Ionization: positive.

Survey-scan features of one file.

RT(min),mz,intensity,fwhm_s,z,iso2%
16.45,726.619,5.9e1,7,-,-
16.45,704.698,5.7e1,5,-,-
16.45,469.441,5.4e1,3,-,-
16.45,707.493,4.8e1,3,-,-
16.45,383.334,4.3e1,10,-,-
16.46,441.361,1.5e2,8,-,-
16.46,529.427,1.5e2,9,-,-
16.46,512.418,1.3e2,10,-,-
16.46,452.401,1.3e2,15,-,-
16.46,577.544,1.2e2,8,-,-
16.46,629.528,9.2e1,7,-,-
16.46,462.391,8.8e1,19,-,-
16.46,509.481,8.0e1,5,-,-
16.46,354.289,7.8e1,12,-,-
16.46,434.362,7.4e1,9,-,-
16.46,658.631,7.3e1,7,-,-
16.46,474.385,7.2e1,6,-,-
16.46,846.655,6.5e1,6,-,-
16.46,395.335,6.1e1,26,-,-
16.46,402.291,5.9e1,20,-,-
16.46,528.542,5.1e1,6,-,-
16.46,513.525,4.2e1,7,-,-
16.46,459.361,1.5e2,4,-,-
16.46,837.596,1.4e2,7,1,-
16.46,588.542,1.3e2,7,-,-
16.46,632.609,1.3e2,4,-,-
16.46,636.635,1.1e2,5,-,-
16.46,607.590,1.0e2,12,-,-
16.46,525.509,1.0e2,4,-,-
16.46,511.402,9.3e1,11,-,-
16.46,631.591,7.3e1,2,-,-
16.46,527.531,5.4e1,10,-,-
16.46,458.352,4.9e1,5,-,-
16.47,571.467,1.5e2,5,-,-
16.47,546.491,1.2e2,10,-,-
16.47,793.566,1.2e2,6,1,-
16.47,477.404,1.2e2,8,-,-
16.47,513.419,1.1e2,9,-,-
16.47,685.542,9.9e1,6,-,-
16.47,610.626,8.7e1,5,-,-
16.47,511.492,8.4e1,5,-,-
16.47,609.609,7.3e1,6,-,-
16.47,678.678,6.7e1,6,-,-
16.47,660.505,6.7e1,6,-,-
16.47,652.660,6.5e1,11,-,-
16.47,596.498,5.9e1,7,-,-
16.48,560.507,1.3e2,14,-,-
16.48,833.635,1.1e2,8,-,-
16.48,513.409,9.8e1,5,-,-
16.48,530.447,9.2e1,6,-,-
16.48,660.635,8.7e1,6,-,-
16.48,730.467,8.1e1,3,-,-
16.48,426.397,8.1e1,4,-,-
16.48,540.432,8.0e1,6,-,-
16.49,600.504,1.6e2,5,-,-
16.49,793.574,1.4e2,7,1,-
16.49,366.316,1.2e2,34,-,-
16.49,480.437,1.1e2,3,-,-
16.49,574.534,1.0e2,11,-,-
16.49,839.593,5.6e1,4,-,-
16.49,809.546,5.0e1,4,-,-
16.49,291.256,4.8e1,5,-,-
16.49,352.304,4.6e1,5,-,-
16.50,438.389,1.6e2,6,-,-
16.50,624.641,9.0e1,5,-,-
16.50,394.340,8.9e1,16,-,-
16.50,758.598,8.5e1,7,1,-
16.50,674.655,8.2e1,8,-,-
16.50,273.165,8.2e1,9,-,-
16.50,381.321,7.8e1,18,-,-
16.50,647.617,6.9e1,8,-,-
16.51,549.483,1.6e2,5,-,-
16.51,463.390,1.3e2,7,-,-
16.51,746.581,1.3e2,8,-,-
16.51,596.609,1.0e2,8,-,-
16.51,533.468,9.9e1,8,-,-
16.51,598.513,9.7e1,7,-,-
16.51,684.578,9.0e1,6,-,-
16.51,649.634,6.8e1,7,-,-
16.51,630.462,5.1e1,3,-,-
16.51,444.346,4.9e1,5,-,-
16.51,704.542,4.8e1,11,-,-
16.51,674.492,4.3e1,4,-,-
16.51,610.182,4.2e1,6,-,-
16.51,549.493,1.5e2,4,-,-
16.51,749.546,1.3e2,10,1,-
16.51,587.496,1.1e2,4,-,-
16.51,452.405,1.1e2,5,-,-
16.51,499.402,1.1e2,10,-,-
16.51,646.626,9.5e1,5,-,-
16.51,583.465,7.9e1,8,-,-
16.51,747.574,7.4e1,5,-,-
16.51,644.494,7.2e1,5,-,-
16.51,652.670,5.5e1,5,-,-
16.51,706.524,5.0e1,6,-,-
16.52,602.550,1.4e2,6,-,-
16.52,543.439,1.2e2,17,-,-
16.52,527.433,1.1e2,9,-,-
16.52,610.607,1.1e2,4,-,-
16.52,512.512,1.0e2,11,-,-
16.52,393.317,9.1e1,14,-,-
16.52,532.479,8.3e1,8,-,-
16.52,429.317,8.2e1,17,-,-
16.52,533.383,8.2e1,6,-,-
16.52,765.525,7.5e1,5,-,-
16.52,663.638,6.3e1,3,-,-
16.52,413.378,6.0e1,16,-,-
16.52,791.604,5.4e1,8,-,-
16.52,666.678,5.3e1,6,-,-
16.53,646.610,1.2e2,9,-,-
16.53,465.405,1.2e2,7,-,-
16.53,551.524,1.2e2,8,-,-
16.53,642.565,9.9e1,4,-,-
16.53,462.398,8.4e1,12,-,-
16.53,355.296,8.2e1,17,-,-
16.53,638.654,8.0e1,10,-,-
16.53,407.329,6.4e1,6,-,-
16.53,502.424,6.3e1,3,-,-
16.53,630.479,6.1e1,3,-,-
16.53,336.288,4.9e1,7,-,-
16.54,411.362,1.1e2,22,-,-
16.54,496.486,1.0e2,3,-,-
16.54,605.572,9.7e1,3,-,-
16.54,569.459,8.2e1,7,-,-
16.54,389.288,7.9e1,9,-,-
16.54,611.502,7.9e1,3,-,-
16.54,509.378,5.7e1,3,-,-
16.54,353.292,5.7e1,9,-,-
16.54,639.513,5.6e1,5,-,-
16.55,557.448,1.4e2,14,-,-
16.55,521.472,1.1e2,17,-,-
16.55,540.439,7.8e1,5,-,-
16.55,368.307,6.8e1,22,-,-
16.55,795.558,4.3e1,6,-,-
16.56,619.594,8.5e1,9,-,-
16.56,460.375,7.7e1,7,-,-
16.56,595.600,7.3e1,4,-,-
16.56,706.513,6.4e1,5,-,-
16.56,707.509,6.3e1,6,-,-
16.56,581.458,6.0e1,3,-,-
16.56,398.356,6.0e1,6,-,-
16.56,369.315,5.6e1,18,-,-
16.57,548.511,1.4e2,6,-,-
16.57,705.527,1.4e2,4,-,-
16.57,452.398,1.2e2,5,-,-
16.57,577.540,1.2e2,11,-,-
16.57,714.589,1.0e2,4,-,-
16.57,514.428,7.3e1,9,-,-
16.57,623.628,6.1e1,9,-,-
16.57,672.636,5.5e1,3,-,-
16.57,711.592,5.5e1,6,-,-
16.57,491.419,1.2e2,5,-,-
16.57,492.433,1.1e2,16,-,-
16.57,593.573,1.1e2,7,-,-
16.57,421.349,1.1e2,31,-,-
16.57,533.474,1.1e2,5,-,-
16.57,412.371,7.5e1,3,-,-
16.57,363.291,6.6e1,4,-,-
16.57,431.325,6.2e1,4,-,-
16.57,417.312,6.0e1,4,-,-
16.57,395.331,5.7e1,6,-,-
16.57,406.335,4.9e1,4,-,-
16.58,556.450,1.5e2,31,-,-
16.58,661.496,1.2e2,5,-,-
16.58,630.587,1.1e2,12,-,-
16.58,735.457,9.9e1,3,-,-
16.58,671.554,9.7e1,6,-,-
16.58,662.654,9.2e1,7,1,93
16.58,567.561,9.0e1,6,-,-
16.58,511.394,8.6e1,4,-,-
16.58,389.283,7.2e1,14,-,-
16.58,434.362,6.9e1,4,-,-
16.58,405.317,6.3e1,20,-,-
16.58,291.250,5.1e1,6,-,-
16.58,637.648,5.0e1,3,-,-
16.59,324.325,1.4e2,5,-,-
16.59,367.302,1.0e2,9,-,-
16.59,684.602,1.0e2,6,-,-
16.59,663.472,6.3e1,10,-,-
16.60,559.462,1.3e2,14,-,-
16.60,493.437,1.1e2,13,-,-
16.60,377.296,1.1e2,4,-,-
16.60,518.459,1.0e2,16,-,-
16.60,714.582,8.8e1,5,-,-
16.60,610.622,8.7e1,2,-,-
16.60,490.421,8.4e1,5,-,-
16.60,554.439,7.6e1,3,-,-
16.60,715.571,7.0e1,5,-,-
16.60,569.587,6.6e1,7,-,-
16.60,716.558,5.1e1,7,-,-
16.61,542.434,1.3e2,5,-,-
16.61,677.478,5.1e1,4,-,-
16.61,595.493,5.0e1,4,-,-
16.61,730.579,4.8e1,5,-,-
16.61,876.688,4.6e1,4,-,-
16.62,634.620,1.3e2,6,-,-
16.62,491.429,1.0e2,8,-,-
16.62,509.468,9.9e1,6,-,-
16.62,595.591,9.3e1,16,-,-
16.62,355.293,7.9e1,18,-,-
16.62,678.671,6.6e1,4,-,-
16.62,688.656,6.2e1,3,-,-
16.62,500.412,6.0e1,8,-,-
16.62,322.295,4.3e1,5,-,-
16.62,571.461,1.4e2,11,-,-
16.62,602.559,1.3e2,8,-,-
16.62,479.408,1.3e2,8,-,-
16.62,545.453,1.3e2,13,-,-
16.62,661.498,1.1e2,8,-,-
16.62,585.477,1.0e2,5,-,-
16.62,517.422,9.3e1,3,-,-
16.62,641.544,7.9e1,3,-,-
16.63,608.603,1.5e2,40,-,-
16.63,617.472,1.5e2,7,1,-
16.63,626.529,1.3e2,7,-,-
16.63,493.432,1.1e2,4,-,-
16.63,477.407,9.4e1,4,-,-
16.63,644.598,8.4e1,3,-,-
16.63,698.602,8.4e1,4,-,-
16.63,345.243,5.4e1,5,-,-
16.63,679.463,4.9e1,5,-,-
16.64,575.473,1.6e2,5,-,-
16.64,539.491,1.6e2,7,-,-
16.64,537.504,1.3e2,16,-,-
16.64,506.461,1.2e2,14,-,-
16.64,702.556,1.1e2,9,-,-
16.64,553.546,1.0e2,23,-,-
16.64,582.494,1.0e2,8,-,-
16.64,409.350,7.9e1,20,-,-
16.64,458.359,5.8e1,7,-,-
16.64,427.388,5.5e1,3,-,-
16.64,790.603,5.0e1,4,-,-
16.64,742.620,4.9e1,3,-,-
16.65,452.404,1.2e2,12,-,-
16.65,475.394,1.1e2,8,-,-
16.65,747.578,6.2e1,3,-,-
16.65,383.337,4.6e1,5,-,-
16.65,349.289,4.6e1,4,-,-
16.66,508.475,1.4e2,13,-,-
16.66,628.535,1.4e2,6,-,-
16.66,450.400,1.3e2,13,-,-
16.66,523.469,1.3e2,5,-,-
16.66,496.470,1.2e2,5,-,-
16.66,393.315,1.1e2,7,-,-
16.66,605.573,1.0e2,8,-,-
16.66,583.486,1.0e2,11,-,-
16.66,526.537,9.3e1,15,-,-
16.66,619.581,9.2e1,10,-,-
16.66,460.367,8.5e1,7,-,-
16.66,363.292,5.7e1,7,-,-
16.66,103.957,4.6e1,8,-,-
16.67,579.554,1.4e2,4,-,-
16.67,481.424,1.3e2,4,-,-
16.67,477.397,1.3e2,4,-,-
16.67,478.423,9.9e1,22,-,-
16.67,405.321,6.9e1,8,-,-
16.67,420.360,6.3e1,6,-,-
16.67,291.255,4.8e1,6,-,-
16.68,530.435,1.2e2,10,-,-
16.68,501.395,1.0e2,6,-,-
16.68,555.445,9.3e1,7,-,-
16.68,624.630,8.6e1,9,-,-
16.68,518.466,8.1e1,5,-,-
16.68,369.317,7.6e1,9,-,-
16.68,644.488,7.2e1,5,-,-
16.68,102.091,6.9e1,10,-,-
16.68,675.637,5.9e1,6,-,-
16.68,789.615,5.1e1,4,-,-
16.68,755.612,4.6e1,7,-,-
16.68,438.389,1.5e2,6,-,-
16.68,587.482,1.3e2,5,-,-
16.68,534.489,1.3e2,5,-,-
16.68,520.479,1.2e2,5,-,-
16.68,607.584,1.2e2,5,-,-
16.68,512.519,1.0e2,8,-,-
16.68,584.490,1.0e2,9,-,-
16.68,617.466,9.4e1,7,-,-
16.68,381.316,9.3e1,8,-,-
16.68,638.654,8.2e1,4,-,-
16.68,623.617,7.6e1,4,-,-
16.68,407.336,7.4e1,4,-,-
16.68,583.593,6.8e1,6,-,-
16.68,472.367,5.8e1,6,-,-
16.68,363.285,5.5e1,7,-,-
16.68,556.583,4.2e1,8,-,-
16.69,453.397,1.0e2,7,-,-
16.69,598.517,9.5e1,7,-,-
16.69,380.316,8.9e1,5,-,-
16.69,476.403,8.2e1,7,-,-
16.69,544.463,8.1e1,3,-,-
16.69,619.446,7.1e1,6,-,-
16.69,798.601,6.7e1,3,-,-
16.70,436.375,1.4e2,41,-,-
16.70,648.629,1.1e2,9,-,-
16.70,503.423,1.1e2,5,-,-
16.70,684.593,1.1e2,3,-,-
16.70,261.146,1.1e2,4,-,-
16.70,397.336,9.4e1,11,-,-
16.70,625.525,8.0e1,4,-,-
16.70,474.384,7.0e1,5,-,-
16.70,431.331,6.6e1,10,-,-
16.71,415.299,1.3e2,19,-,-
16.71,596.605,9.9e1,9,-,-
16.71,493.439,9.7e1,5,-,-
16.71,504.434,8.5e1,5,-,-
16.71,368.303,6.6e1,4,-,-
16.72,602.552,1.3e2,6,-,-
16.72,546.492,1.0e2,7,-,-
16.72,481.437,9.5e1,3,-,-
16.72,533.373,8.0e1,4,-,-
16.72,474.391,6.8e1,6,-,-
16.72,749.557,6.2e1,6,-,-
16.72,678.688,4.8e1,5,-,-
16.72,702.692,4.7e1,5,-,-
16.72,717.576,4.7e1,5,-,-
16.73,568.582,1.3e2,4,-,-
16.73,448.367,1.0e2,3,-,-
16.73,419.339,8.7e1,2,-,-
16.73,676.665,8.4e1,12,-,-
16.73,511.402,7.6e1,6,-,-
16.73,426.390,6.9e1,6,-,-
16.73,365.289,6.1e1,8,-,-
16.73,291.251,4.9e1,8,-,-
16.73,508.468,1.5e2,5,-,-
16.73,527.429,1.3e2,13,-,-
16.73,599.505,1.0e2,10,-,-
16.73,630.598,9.4e1,5,-,-
16.73,624.640,8.9e1,3,-,-
16.73,652.661,6.6e1,4,-,-
16.73,649.628,6.3e1,4,-,-
16.73,678.681,5.9e1,5,-,-
16.73,832.659,4.7e1,5,-,-
16.73,761.594,4.3e1,5,-,-
16.74,620.610,1.5e2,8,-,-
16.74,441.364,1.4e2,6,-,-
16.74,628.535,1.3e2,4,-,-
16.74,557.457,1.3e2,4,-,-
16.74,513.409,1.1e2,6,-,-
16.74,636.628,1.1e2,8,-,-
16.74,650.654,9.4e1,14,-,-
16.74,701.587,9.1e1,7,-,-
16.74,407.331,7.7e1,3,-,-
16.74,476.412,7.6e1,3,-,-
16.74,699.602,6.8e1,5,-,-
16.74,635.528,5.4e1,5,-,-
16.74,658.634,5.1e1,5,-,-
16.74,611.635,5.1e1,5,-,-
16.74,675.663,4.7e1,6,-,-
16.74,514.523,4.6e1,6,-,-
16.74,542.558,4.6e1,3,-,-
16.75,560.504,1.3e2,8,-,-
16.75,670.587,1.0e2,7,-,-
16.75,434.365,7.7e1,13,-,-
16.75,516.439,7.1e1,6,-,-
16.75,832.248,4.4e1,2,-,-
16.75,761.578,4.4e1,5,-,-
16.76,531.424,1.5e2,11,-,-
16.76,487.380,1.4e2,19,-,-
16.76,463.397,1.4e2,10,-,-
16.76,357.263,1.4e2,26,-,-
16.76,613.512,1.4e2,18,-,-
16.76,559.461,1.3e2,11,-,-
16.76,465.401,1.3e2,9,-,-
16.76,648.641,1.2e2,5,-,-
16.76,555.567,6.0e1,3,-,-
16.76,925.271,4.4e1,6,-,-
16.76,793.562,4.2e1,8,-,-
16.77,535.469,1.5e2,5,-,-
16.77,601.512,1.3e2,5,-,-
16.77,568.585,1.3e2,4,-,-
16.77,558.476,1.2e2,3,-,-
16.77,565.547,1.1e2,3,-,-
16.77,569.468,1.1e2,3,-,-
16.77,394.332,1.0e2,4,-,-
16.77,509.479,9.2e1,7,-,-
16.77,610.622,9.1e1,4,-,-
16.77,530.445,9.0e1,5,-,-
16.77,563.534,8.4e1,2,-,-
16.77,417.315,7.2e1,7,-,-
16.77,486.384,7.0e1,6,-,-
16.77,397.342,6.7e1,8,-,-
16.77,924.280,5.8e1,7,-,-
16.77,627.210,5.6e1,7,-,-
16.77,484.485,5.3e1,10,-,-
16.77,349.288,4.7e1,16,-,-
16.78,588.539,1.3e2,7,-,-
16.78,443.335,1.2e2,11,-,-
16.78,616.475,8.9e1,5,-,-
16.78,676.649,8.2e1,4,-,-
16.78,553.444,6.2e1,3,-,-
16.79,441.356,1.3e2,5,-,-
16.79,702.541,1.2e2,4,-,-
16.79,496.473,1.1e2,2,-,-
16.79,616.578,1.1e2,13,-,-
16.79,532.469,1.1e2,7,-,-
16.79,629.539,1.0e2,7,-,-
16.79,512.511,8.8e1,8,-,-
16.79,664.666,8.7e1,12,-,-
16.79,660.638,8.5e1,6,-,-
16.79,583.597,7.2e1,8,-,-
